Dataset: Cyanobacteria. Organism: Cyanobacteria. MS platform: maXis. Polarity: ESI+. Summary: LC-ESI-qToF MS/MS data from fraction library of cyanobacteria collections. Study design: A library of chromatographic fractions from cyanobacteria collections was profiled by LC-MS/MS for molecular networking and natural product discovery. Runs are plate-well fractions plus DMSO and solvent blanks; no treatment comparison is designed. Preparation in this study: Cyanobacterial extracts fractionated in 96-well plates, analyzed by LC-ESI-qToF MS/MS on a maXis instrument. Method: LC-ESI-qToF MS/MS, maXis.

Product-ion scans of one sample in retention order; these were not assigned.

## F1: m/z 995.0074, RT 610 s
msms <- data.frame(mz = c(522.595, 523.599, 524.601, 226.950, 520.577, 395.196, 425.310, 524.847, 563.404, 535.206),
  intensity = c(100, 57, 18, 15, 6, 4, 4, 4, 4, 4))

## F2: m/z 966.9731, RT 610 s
msms <- data.frame(mz = c(494.565, 495.568, 495.299, 226.947, 239.246, 522.597, 384.820, 320.857, 496.563, 875.653),
  intensity = c(100, 47, 18, 13, 12, 11, 11, 10, 10, 9))

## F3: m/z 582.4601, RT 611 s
msms <- data.frame(mz = c(282.305, 106.085, 549.844, 158.967, 362.928, 408.774, 367.277, 447.901, 515.907, 294.929),
  intensity = c(100, 98, 98, 94, 90, 90, 87, 87, 87, 85))

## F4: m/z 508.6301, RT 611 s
msms <- data.frame(mz = c(306.889, 499.866, 166.092, 124.047, 505.345, 490.551, 256.298, 471.768, 397.180, 475.289),
  intensity = c(100, 66, 64, 60, 58, 54, 53, 52, 48, 48))

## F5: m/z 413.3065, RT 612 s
msms <- data.frame(mz = c(410.474, 301.131, 109.101, 411.477, 302.145, 268.287, 314.197, 127.113, 217.124, 266.244),
  intensity = c(100, 62, 51, 49, 47, 44, 42, 38, 38, 37))

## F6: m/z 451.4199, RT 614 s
msms <- data.frame(mz = c(158.960, 226.951, 336.814, 381.294, 375.207, 204.088, 393.201, 449.200, 449.284, 215.844),
  intensity = c(100, 69, 62, 61, 59, 58, 56, 54, 54, 51))

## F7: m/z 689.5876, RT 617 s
msms <- data.frame(mz = c(226.951, 686.426, 329.194, 685.442, 686.521, 646.529, 158.963, 313.266, 346.792, 340.895),
  intensity = c(100, 85, 77, 73, 69, 67, 65, 65, 65, 63))

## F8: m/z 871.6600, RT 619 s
msms <- data.frame(mz = c(593.273, 594.282, 533.250, 592.265, 534.261, 481.546, 226.948, 618.746, 869.580, 460.233),
  intensity = c(100, 65, 63, 45, 30, 21, 15, 12, 11, 11))

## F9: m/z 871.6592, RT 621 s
msms <- data.frame(mz = c(593.274, 592.266, 533.252, 594.275, 534.266, 595.282, 498.900, 869.601, 279.209, 794.793),
  intensity = c(100, 47, 45, 37, 20, 19, 12, 12, 11, 10))

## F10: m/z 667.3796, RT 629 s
msms <- data.frame(mz = c(593.274, 549.285, 503.245, 594.279, 608.296, 226.953, 480.254, 465.227, 607.290, 635.287),
  intensity = c(100, 44, 39, 34, 29, 25, 22, 20, 18, 15))

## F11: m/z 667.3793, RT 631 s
msms <- data.frame(mz = c(593.274, 503.244, 594.278, 465.235, 226.949, 607.294, 480.244, 549.288, 608.297, 362.925),
  intensity = c(100, 60, 48, 39, 38, 38, 32, 32, 27, 25))

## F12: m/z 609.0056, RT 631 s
msms <- data.frame(mz = c(607.424, 272.209, 243.184, 245.081, 306.890, 143.090, 158.961, 600.936, 369.259, 545.468),
  intensity = c(100, 94, 92, 83, 83, 81, 80, 75, 70, 69))

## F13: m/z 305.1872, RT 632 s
msms <- data.frame(mz = c(263.148, 303.162, 300.906, 267.124, 158.962, 263.203, 263.112, 275.205, 187.045, 290.883),
  intensity = c(100, 90, 82, 81, 71, 69, 62, 60, 54, 54))

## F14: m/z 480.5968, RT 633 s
msms <- data.frame(mz = c(256.297, 441.290, 413.259, 371.158, 478.878, 149.057, 343.136, 240.028, 190.823, 309.130),
  intensity = c(100, 96, 75, 71, 69, 67, 65, 64, 63, 63))

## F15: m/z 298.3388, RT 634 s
msms <- data.frame(mz = c(184.887, 95.083, 215.160, 250.881, 252.881, 112.113, 159.963, 129.048, 228.955),
  intensity = c(100, 52, 51, 47, 46, 37, 35, 33, 32))

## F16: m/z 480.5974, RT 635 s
msms <- data.frame(mz = c(256.298, 276.154, 190.131, 431.150, 441.294, 141.126, 464.971, 420.256, 247.751, 283.173),
  intensity = c(100, 97, 86, 84, 81, 76, 76, 73, 71, 71))

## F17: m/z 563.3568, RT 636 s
msms <- data.frame(mz = c(226.950, 362.928, 158.962, 430.912, 435.255, 535.272, 294.940, 561.394, 535.308, 447.216),
  intensity = c(100, 72, 69, 61, 59, 55, 51, 47, 34, 32))

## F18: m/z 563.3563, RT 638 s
msms <- data.frame(mz = c(226.952, 362.927, 430.910, 561.310, 507.274, 561.402, 158.963, 535.269, 535.310, 536.310),
  intensity = c(100, 75, 35, 33, 32, 30, 29, 29, 20, 19))

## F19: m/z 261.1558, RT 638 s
msms <- data.frame(mz = c(259.113, 259.224, 245.131, 177.092, 165.081, 151.035, 219.099, 133.957),
  intensity = c(100, 88, 82, 74, 73, 70, 67, 62))

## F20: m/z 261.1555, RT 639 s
msms <- data.frame(mz = c(259.279, 259.113, 187.059, 193.031, 259.083, 122.060, 123.943, 180.945, 138.889, 199.120),
  intensity = c(100, 78, 72, 71, 70, 64, 61, 56, 55, 55))

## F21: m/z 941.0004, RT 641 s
msms <- data.frame(mz = c(522.594, 523.598, 226.952, 566.894, 937.681, 702.868, 634.875, 283.273, 430.916, 524.597),
  intensity = c(100, 34, 19, 12, 11, 10, 10, 9, 9, 8))

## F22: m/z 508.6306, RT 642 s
msms <- data.frame(mz = c(441.297, 442.302, 506.554, 306.898, 101.961, 374.870, 439.246, 174.885, 271.324, 371.167),
  intensity = c(100, 70, 48, 31, 26, 26, 26, 24, 24, 24))

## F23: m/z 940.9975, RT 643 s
msms <- data.frame(mz = c(522.596, 523.598, 226.948, 937.678, 938.682, 566.888, 401.935, 294.935, 451.417, 634.871),
  intensity = c(100, 35, 14, 12, 12, 11, 10, 10, 9, 9))

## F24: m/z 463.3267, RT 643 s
msms <- data.frame(mz = c(158.960, 419.307, 276.174, 279.129, 214.248, 227.953, 456.424, 327.043, 345.234, 432.784),
  intensity = c(100, 93, 88, 81, 69, 65, 64, 63, 63, 60))

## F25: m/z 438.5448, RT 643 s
msms <- data.frame(mz = c(371.164, 185.888, 378.312, 371.250, 332.210, 242.288, 328.819, 232.021, 372.037, 148.987),
  intensity = c(100, 75, 73, 66, 63, 62, 57, 52, 52, 51))

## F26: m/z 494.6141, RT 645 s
msms <- data.frame(mz = c(226.951, 452.486, 492.546, 242.278, 270.316, 492.655, 326.863, 463.771, 158.963, 362.923),
  intensity = c(100, 44, 40, 18, 18, 16, 13, 13, 12, 12))

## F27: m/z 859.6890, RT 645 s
msms <- data.frame(mz = c(441.297, 226.948, 442.304, 294.934, 388.853, 648.430, 320.866, 252.100, 316.257, 243.948),
  intensity = c(100, 34, 29, 13, 10, 10, 10, 9, 9, 8))

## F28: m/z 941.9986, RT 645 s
msms <- data.frame(mz = c(522.595, 523.599, 226.949, 524.596, 494.557, 938.671, 809.845, 773.821, 184.894, 524.825),
  intensity = c(100, 88, 42, 22, 12, 11, 11, 10, 10, 9))

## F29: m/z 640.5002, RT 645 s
msms <- data.frame(mz = c(507.127, 637.390, 272.217, 553.866, 226.951, 513.272, 598.475, 306.904, 321.849, 368.805),
  intensity = c(100, 87, 77, 76, 73, 70, 70, 63, 62, 61))

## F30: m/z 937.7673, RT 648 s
msms <- data.frame(mz = c(522.599, 523.595, 226.950, 362.922, 566.890, 430.915, 158.966, 664.602, 524.607, 483.771),
  intensity = c(100, 42, 33, 19, 16, 14, 14, 12, 12, 11))

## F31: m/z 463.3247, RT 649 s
msms <- data.frame(mz = c(226.946, 149.024, 158.963, 242.276, 275.163, 460.780, 329.235, 377.191, 419.305, 393.203),
  intensity = c(100, 69, 59, 52, 50, 37, 34, 34, 34, 33))

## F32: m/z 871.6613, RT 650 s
msms <- data.frame(mz = c(593.274, 592.266, 533.254, 226.951, 594.275, 430.916, 869.642, 566.893, 534.256, 439.505),
  intensity = c(100, 53, 41, 35, 31, 17, 15, 10, 8, 8))

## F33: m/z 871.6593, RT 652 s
msms <- data.frame(mz = c(593.275, 594.277, 592.271, 533.252, 226.951, 534.258, 430.914, 595.281, 362.924, 743.526),
  intensity = c(100, 64, 47, 39, 32, 21, 20, 15, 14, 10))

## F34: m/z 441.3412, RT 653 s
msms <- data.frame(mz = c(438.502, 439.505, 438.234, 372.159, 371.168, 398.241, 185.045, 303.138, 306.889, 438.782),
  intensity = c(100, 84, 7, 6, 6, 4, 4, 4, 4, 4))

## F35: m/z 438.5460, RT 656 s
msms <- data.frame(mz = c(371.158, 250.151, 366.779, 431.420, 370.876, 186.219, 186.892, 316.970, 436.303, 436.377),
  intensity = c(100, 67, 67, 62, 54, 53, 52, 52, 51, 49))

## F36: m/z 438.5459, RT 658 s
msms <- data.frame(mz = c(242.280, 373.167, 158.960, 382.435, 187.236, 436.739, 213.040, 277.174, 228.263, 107.969),
  intensity = c(100, 43, 40, 40, 39, 39, 37, 36, 35, 34))

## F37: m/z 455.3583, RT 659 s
msms <- data.frame(mz = c(452.477, 453.482, 135.053, 130.160, 252.863, 260.193, 226.958, 387.138, 453.228, 229.235),
  intensity = c(100, 49, 43, 40, 40, 36, 35, 35, 32, 31))

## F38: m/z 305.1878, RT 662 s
msms <- data.frame(mz = c(184.885, 163.079, 90.973, 283.005, 148.854, 303.190, 303.100, 303.136),
  intensity = c(100, 95, 70, 67, 62, 58, 52, 47))

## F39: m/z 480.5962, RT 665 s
msms <- data.frame(mz = c(340.118, 330.827, 149.039, 160.029, 441.295, 284.327, 412.251, 442.302, 478.232, 226.948),
  intensity = c(100, 97, 93, 90, 88, 83, 83, 83, 83, 79))

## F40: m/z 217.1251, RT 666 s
msms <- data.frame(mz = c(215.122, 215.089, 189.098, 158.091, 174.112),
  intensity = c(100, 48, 44, 43, 41))

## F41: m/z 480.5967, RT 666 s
msms <- data.frame(mz = c(441.298, 209.036, 293.282, 228.275, 242.279, 149.019, 346.796, 433.327, 438.242, 305.136),
  intensity = c(100, 45, 43, 35, 35, 34, 34, 34, 34, 32))

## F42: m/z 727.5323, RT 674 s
msms <- data.frame(mz = c(685.433, 226.951, 592.810, 221.146, 245.019, 457.847, 561.381, 725.467, 252.880, 263.120),
  intensity = c(100, 78, 45, 36, 32, 30, 30, 30, 29, 29))

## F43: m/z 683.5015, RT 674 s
msms <- data.frame(mz = c(663.447, 97.074, 269.172, 321.321, 283.154, 243.157, 496.305, 226.952, 352.898, 680.684),
  intensity = c(100, 67, 65, 63, 62, 57, 56, 55, 55, 54))

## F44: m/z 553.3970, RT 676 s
msms <- data.frame(mz = c(497.421, 551.512, 498.425, 550.786, 227.015, 551.788, 508.683, 509.705, 538.462, 442.351),
  intensity = c(100, 36, 34, 23, 12, 11, 11, 10, 10, 8))

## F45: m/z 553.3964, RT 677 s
msms <- data.frame(mz = c(497.423, 498.426, 551.515, 441.343, 442.352, 227.016, 550.795, 551.790, 508.699, 186.146),
  intensity = c(100, 27, 24, 9, 7, 7, 6, 6, 5, 4))

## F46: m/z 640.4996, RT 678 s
msms <- data.frame(mz = c(283.353, 201.015, 516.069, 638.925, 501.055, 301.299, 308.044, 631.090, 320.955, 405.288),
  intensity = c(100, 87, 79, 70, 69, 62, 62, 60, 54, 54))

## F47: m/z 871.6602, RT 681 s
msms <- data.frame(mz = c(593.272, 226.951, 592.266, 533.255, 594.282, 498.897, 534.255, 869.598, 867.567, 566.890),
  intensity = c(100, 59, 52, 38, 34, 28, 22, 19, 19, 17))

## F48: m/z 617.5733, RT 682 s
msms <- data.frame(mz = c(333.242, 615.539, 582.923, 615.495, 613.352, 615.347, 614.347, 336.957, 226.952, 402.785),
  intensity = c(100, 53, 43, 36, 35, 35, 32, 32, 30, 30))

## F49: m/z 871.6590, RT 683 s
msms <- data.frame(mz = c(593.274, 226.950, 533.254, 594.275, 592.273, 534.257, 566.889, 430.916, 702.860, 158.963),
  intensity = c(100, 43, 43, 37, 31, 30, 29, 20, 19, 18))

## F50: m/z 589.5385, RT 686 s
msms <- data.frame(mz = c(587.413, 587.537, 498.408, 226.952, 184.892, 452.958, 456.842, 388.847, 320.690, 252.880),
  intensity = c(100, 73, 63, 53, 50, 46, 43, 42, 41, 39))

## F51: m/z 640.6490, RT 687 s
msms <- data.frame(mz = c(122.095, 311.258, 527.249, 391.203, 504.956, 311.298, 569.355, 283.261, 291.149, 299.239),
  intensity = c(100, 69, 58, 55, 52, 49, 49, 46, 46, 44))

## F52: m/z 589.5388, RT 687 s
msms <- data.frame(mz = c(587.538, 388.849, 586.351, 226.951, 107.012, 587.414, 553.871, 223.127, 165.091, 184.980),
  intensity = c(100, 70, 58, 51, 49, 47, 46, 45, 44, 43))

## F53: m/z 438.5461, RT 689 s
msms <- data.frame(mz = c(371.157, 284.310, 158.976, 157.194, 372.174, 186.089, 436.773, 111.041, 242.283, 436.373),
  intensity = c(100, 58, 57, 54, 49, 45, 45, 42, 42, 40))

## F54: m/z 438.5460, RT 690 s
msms <- data.frame(mz = c(371.156, 215.259, 399.250, 184.896, 214.257, 320.857, 228.146, 372.145, 243.287, 138.121),
  intensity = c(100, 76, 65, 63, 47, 46, 43, 43, 41, 40))

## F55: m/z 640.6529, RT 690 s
msms <- data.frame(mz = c(283.256, 371.178, 243.125, 637.396, 520.602, 523.476, 158.963, 504.929, 409.455, 638.209),
  intensity = c(100, 91, 78, 78, 73, 70, 68, 68, 66, 66))

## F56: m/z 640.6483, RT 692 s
msms <- data.frame(mz = c(283.261, 312.256, 638.599, 132.091, 311.295, 606.892, 226.958, 245.106, 371.239, 611.421),
  intensity = c(100, 95, 90, 72, 67, 67, 66, 65, 59, 59))

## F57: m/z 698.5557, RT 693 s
msms <- data.frame(mz = c(430.914, 226.951, 566.889, 362.926, 311.286, 629.511, 135.007, 303.245, 696.000, 554.933),
  intensity = c(100, 80, 64, 63, 49, 36, 32, 32, 31, 30))

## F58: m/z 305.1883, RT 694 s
msms <- data.frame(mz = c(303.193, 91.054, 237.151, 234.115, 247.126, 286.801, 303.129, 189.133, 260.058, 303.159),
  intensity = c(100, 65, 63, 59, 55, 54, 50, 49, 49, 49))

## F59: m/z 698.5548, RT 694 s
msms <- data.frame(mz = c(226.952, 430.910, 362.925, 311.287, 566.882, 696.527, 242.948, 629.339, 275.169, 498.898),
  intensity = c(100, 67, 43, 28, 25, 18, 18, 17, 17, 16))

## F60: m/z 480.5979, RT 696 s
msms <- data.frame(mz = c(210.980, 478.471, 442.312, 229.157, 228.233, 477.296, 475.306, 158.968, 343.106, 477.217),
  intensity = c(100, 98, 92, 84, 82, 77, 76, 74, 74, 71))

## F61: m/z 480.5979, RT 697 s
msms <- data.frame(mz = c(243.944, 441.293, 404.071, 433.338, 226.947, 365.345, 478.168, 256.307, 265.961, 415.013),
  intensity = c(100, 95, 91, 81, 77, 77, 77, 75, 75, 75))

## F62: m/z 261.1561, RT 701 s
msms <- data.frame(mz = c(259.144, 259.077, 259.114, 192.816, 103.954, 134.102, 173.113, 259.283, 190.867, 242.874),
  intensity = c(100, 87, 68, 56, 54, 45, 45, 44, 41, 40))

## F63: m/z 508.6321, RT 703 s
msms <- data.frame(mz = c(505.462, 226.951, 505.325, 270.320, 373.010, 437.202, 409.375, 462.723, 352.184, 441.295),
  intensity = c(100, 93, 82, 79, 64, 64, 60, 60, 56, 56))

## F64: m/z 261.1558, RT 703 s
msms <- data.frame(mz = c(219.099, 190.902, 173.105, 182.122, 241.889, 223.163, 258.092, 259.087, 259.140),
  intensity = c(100, 98, 84, 84, 78, 69, 69, 69, 53))

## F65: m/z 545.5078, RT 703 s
msms <- data.frame(mz = c(222.101, 265.956, 156.143, 159.084, 190.123, 542.465, 482.258, 521.834, 542.544, 476.167),
  intensity = c(100, 97, 92, 88, 83, 83, 80, 80, 80, 76))

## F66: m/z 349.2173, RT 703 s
msms <- data.frame(mz = c(347.252, 347.167, 280.995, 339.901, 346.156, 309.202, 160.127, 181.210),
  intensity = c(100, 86, 56, 51, 51, 45, 42, 42))

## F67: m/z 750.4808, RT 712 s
msms <- data.frame(mz = c(709.508, 711.510, 710.508, 712.518, 226.990, 159.004, 683.547, 494.657, 251.214, 746.976),
  intensity = c(100, 62, 41, 23, 12, 8, 8, 8, 7, 7))

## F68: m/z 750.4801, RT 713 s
msms <- data.frame(mz = c(709.383, 711.381, 710.384, 712.380, 746.856, 747.843, 226.953, 615.493, 494.559, 695.352),
  intensity = c(100, 55, 50, 17, 10, 9, 8, 6, 5, 5))

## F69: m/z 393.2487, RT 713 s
msms <- data.frame(mz = c(226.952, 357.113, 235.913, 391.258, 327.883, 258.160, 167.048, 158.971, 391.172, 332.197),
  intensity = c(100, 76, 71, 70, 64, 56, 54, 51, 50, 46))

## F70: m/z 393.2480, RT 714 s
msms <- data.frame(mz = c(391.274, 149.019, 297.202, 390.268, 254.982, 369.120, 226.949, 390.185, 120.988, 137.090),
  intensity = c(100, 65, 65, 63, 61, 61, 58, 58, 52, 52))

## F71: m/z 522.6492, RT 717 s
msms <- data.frame(mz = c(520.673, 184.919, 519.957, 422.352),
  intensity = c(100, 36, 33, 29))

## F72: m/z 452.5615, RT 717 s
msms <- data.frame(mz = c(369.220, 385.244, 409.852, 141.152, 145.126, 158.995, 261.199, 383.082, 337.202, 187.069),
  intensity = c(100, 100, 100, 82, 73, 73, 73, 71, 64, 62))

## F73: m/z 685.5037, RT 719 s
msms <- data.frame(mz = c(683.563, 226.994, 683.645, 311.348, 379.984, 235.247, 482.289, 208.172, 295.245, 381.234),
  intensity = c(100, 22, 22, 16, 15, 12, 12, 11, 11, 11))

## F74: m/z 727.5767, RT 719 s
msms <- data.frame(mz = c(685.560, 686.562, 222.161, 266.014, 725.172, 158.138, 655.594, 687.561, 725.627, 725.783),
  intensity = c(100, 41, 13, 11, 11, 11, 10, 9, 9, 9))

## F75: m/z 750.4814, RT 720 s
msms <- data.frame(mz = c(709.510, 711.510, 710.514, 712.515, 695.475, 693.479, 713.510, 694.471),
  intensity = c(100, 54, 39, 17, 4, 4, 4, 2))

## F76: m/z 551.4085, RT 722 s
msms <- data.frame(mz = c(227.031, 481.445, 545.184, 549.610, 549.820, 549.684, 375.345, 548.772, 381.230, 465.684),
  intensity = c(100, 90, 59, 58, 58, 55, 54, 54, 53, 53))

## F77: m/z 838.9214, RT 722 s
msms <- data.frame(mz = c(227.034, 431.074, 703.126, 567.097, 635.112, 363.058, 499.090, 835.916, 363.325, 704.102),
  intensity = c(100, 56, 53, 30, 29, 27, 23, 16, 13, 13))

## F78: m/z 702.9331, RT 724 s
msms <- data.frame(mz = c(227.033, 431.068, 159.019, 567.099, 699.241, 363.060, 345.283, 373.404, 700.843, 295.044),
  intensity = c(100, 93, 49, 40, 30, 28, 25, 15, 15, 14))

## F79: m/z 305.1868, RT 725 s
msms <- data.frame(mz = c(303.245, 303.300, 235.218, 262.076, 303.272, 138.824, 252.210, 151.200, 249.273, 180.141),
  intensity = c(100, 81, 73, 63, 53, 51, 50, 47, 47, 46))

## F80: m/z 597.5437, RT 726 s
msms <- data.frame(mz = c(595.592, 227.032, 295.040, 595.866, 363.052, 159.022, 257.092, 594.871, 595.684, 227.087),
  intensity = c(100, 43, 22, 20, 20, 15, 13, 13, 13, 11))

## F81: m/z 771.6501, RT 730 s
msms <- data.frame(mz = c(227.031, 669.714, 363.054, 567.091, 431.068, 499.078, 295.044, 159.019, 228.038, 473.242),
  intensity = c(100, 60, 39, 35, 34, 28, 25, 25, 23, 18))

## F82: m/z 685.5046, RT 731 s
msms <- data.frame(mz = c(683.677, 664.703),
  intensity = c(100, 22))

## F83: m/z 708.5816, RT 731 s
msms <- data.frame(mz = c(495.443, 663.691, 551.525, 664.694, 496.446, 439.358, 552.527, 607.606, 440.363, 608.608),
  intensity = c(100, 59, 47, 36, 27, 23, 22, 19, 13, 11))

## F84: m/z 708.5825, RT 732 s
msms <- data.frame(mz = c(495.443, 663.691, 551.526, 496.446, 664.694, 439.360, 552.530, 607.606, 665.698, 440.364),
  intensity = c(100, 77, 51, 32, 27, 23, 15, 15, 9, 9))

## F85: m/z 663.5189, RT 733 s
msms <- data.frame(mz = c(495.441, 439.362, 607.601, 551.525, 227.035, 383.276, 496.448, 440.361, 159.024, 608.612),
  intensity = c(100, 52, 46, 44, 43, 37, 29, 27, 25, 21))

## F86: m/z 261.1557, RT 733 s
msms <- data.frame(mz = c(191.043, 214.024, 76.010, 95.077, 193.012, 259.185, 259.218, 259.260, 179.049),
  intensity = c(100, 89, 83, 82, 82, 74, 72, 69, 67))

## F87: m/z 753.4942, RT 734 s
msms <- data.frame(mz = c(685.556, 709.506, 711.505, 710.509, 686.564, 712.513, 687.563, 693.477, 226.991, 713.512),
  intensity = c(100, 59, 58, 47, 43, 40, 9, 9, 9, 8))

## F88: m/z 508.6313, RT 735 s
msms <- data.frame(mz = c(371.232, 226.990, 438.310, 437.319, 421.296, 505.408, 280.321, 506.192, 370.267, 158.991),
  intensity = c(100, 86, 79, 56, 47, 46, 45, 43, 40, 39))

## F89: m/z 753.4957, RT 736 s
msms <- data.frame(mz = c(685.555, 686.558, 711.504, 709.505, 710.506, 687.565, 712.509, 713.510, 94.081, 695.462),
  intensity = c(100, 60, 47, 42, 38, 30, 19, 10, 9, 9))

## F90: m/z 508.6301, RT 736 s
msms <- data.frame(mz = c(296.181, 226.989, 453.326, 439.223, 233.156, 175.013, 452.877, 316.848, 506.890, 353.263),
  intensity = c(100, 97, 69, 68, 66, 62, 61, 58, 58, 53))

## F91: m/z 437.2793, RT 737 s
msms <- data.frame(mz = c(371.308, 149.077, 389.306, 144.187, 434.431, 435.486, 165.076, 329.364, 301.064, 252.953),
  intensity = c(100, 60, 60, 57, 53, 53, 51, 48, 47, 41))

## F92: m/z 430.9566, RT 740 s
msms <- data.frame(mz = c(227.031, 159.021, 428.383, 228.033, 147.171, 91.009, 295.041, 152.200, 363.059, 185.976),
  intensity = c(100, 10, 10, 8, 6, 6, 6, 5, 5, 5))

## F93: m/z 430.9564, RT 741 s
msms <- data.frame(mz = c(227.032, 159.019, 429.331, 229.044, 91.011, 160.028, 130.028, 429.388, 44.943, 189.051),
  intensity = c(100, 27, 19, 9, 8, 8, 7, 7, 6, 6))

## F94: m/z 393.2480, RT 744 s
msms <- data.frame(mz = c(159.022, 209.893, 391.359, 349.395, 149.088, 289.237, 390.325, 179.181, 329.051, 360.318),
  intensity = c(100, 77, 70, 66, 64, 64, 64, 63, 61, 57))

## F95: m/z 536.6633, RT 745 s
msms <- data.frame(mz = c(266.061, 533.478, 227.032, 494.720, 213.834, 307.245, 533.516, 534.019, 161.944, 266.033),
  intensity = c(100, 43, 42, 37, 33, 30, 28, 28, 27, 26))

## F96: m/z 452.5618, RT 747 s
msms <- data.frame(mz = c(450.377, 450.507, 311.213, 189.073, 167.167, 319.107, 320.125, 393.347, 425.748, 239.173),
  intensity = c(100, 93, 85, 78, 63, 61, 61, 61, 61, 59))

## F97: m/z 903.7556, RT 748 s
msms <- data.frame(mz = c(227.032, 363.056, 703.115, 159.019, 567.105, 635.100, 499.084, 771.131, 431.071, 901.989),
  intensity = c(100, 36, 31, 25, 22, 21, 17, 16, 15, 15))

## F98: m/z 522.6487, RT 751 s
msms <- data.frame(mz = c(480.681, 520.764),
  intensity = c(100, 80))

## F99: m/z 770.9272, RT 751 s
msms <- data.frame(mz = c(227.032, 499.081, 159.021, 363.054, 431.069, 567.092, 635.103, 568.092, 703.116, 348.358),
  intensity = c(100, 54, 50, 49, 29, 27, 27, 22, 13, 9))
